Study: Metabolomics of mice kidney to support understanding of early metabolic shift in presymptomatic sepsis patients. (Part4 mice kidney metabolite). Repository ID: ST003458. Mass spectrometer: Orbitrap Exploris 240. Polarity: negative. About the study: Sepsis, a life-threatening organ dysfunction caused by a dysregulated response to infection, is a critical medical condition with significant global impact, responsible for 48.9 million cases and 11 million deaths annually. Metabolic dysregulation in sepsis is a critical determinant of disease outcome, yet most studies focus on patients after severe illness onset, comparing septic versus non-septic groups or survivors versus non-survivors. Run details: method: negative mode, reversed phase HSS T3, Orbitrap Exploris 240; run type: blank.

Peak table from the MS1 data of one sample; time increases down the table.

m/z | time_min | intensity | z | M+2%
215.862 | 9.62 | 2.8e4 | - | -
203.844 | 9.62 | 2.7e4 | - | -
464.880 | 9.62 | 2.6e4 | - | -
199.805 | 9.62 | 2.5e4 | - | -
644.850 | 9.63 | 3.8e4 | - | -
402.164 | 9.63 | 3.3e4 | - | -
673.706 | 9.63 | 2.9e4 | - | -
790.695 | 9.63 | 2.5e4 | - | -
300.953 | 9.64 | 4.8e4 | - | -
325.907 | 9.64 | 3.9e4 | - | -
488.779 | 9.64 | 3.9e4 | - | -
344.864 | 9.64 | 3.3e4 | - | -
130.940 | 9.64 | 3.1e4 | - | -
244.884 | 9.64 | 3.0e4 | - | -
686.752 | 9.65 | 4.2e4 | - | -
605.757 | 9.65 | 3.1e4 | - | -
476.831 | 9.67 | 5.1e4 | - | -
666.841 | 9.67 | 3.2e4 | - | -
231.871 | 9.67 | 3.1e4 | - | -
236.879 | 9.67 | 2.6e4 | - | -
312.849 | 9.67 | 2.2e4 | - | -
175.910 | 9.68 | 4.1e4 | - | -
102.957 | 9.68 | 3.5e4 | - | -
778.711 | 9.69 | 3.5e4 | - | -
384.874 | 9.69 | 3.4e4 | - | -
498.850 | 9.70 | 2.5e4 | - | -
251.915 | 9.71 | 3.5e4 | - | -
525.772 | 9.71 | 3.0e4 | - | -
588.898 | 9.71 | 2.5e4 | - | -
209.918 | 9.71 | 2.2e4 | - | -
426.829 | 9.72 | 4.3e4 | - | -
216.870 | 9.72 | 2.7e4 | - | -
294.880 | 9.72 | 2.5e4 | - | -
369.878 | 9.73 | 2.9e4 | - | -
189.940 | 9.73 | 2.5e4 | - | -
433.871 | 9.73 | 2.3e4 | - | -
573.788 | 9.74 | 4.5e4 | - | -
271.893 | 9.74 | 3.1e4 | - | -
305.860 | 9.74 | 2.7e4 | - | -
195.855 | 9.74 | 2.6e4 | - | -
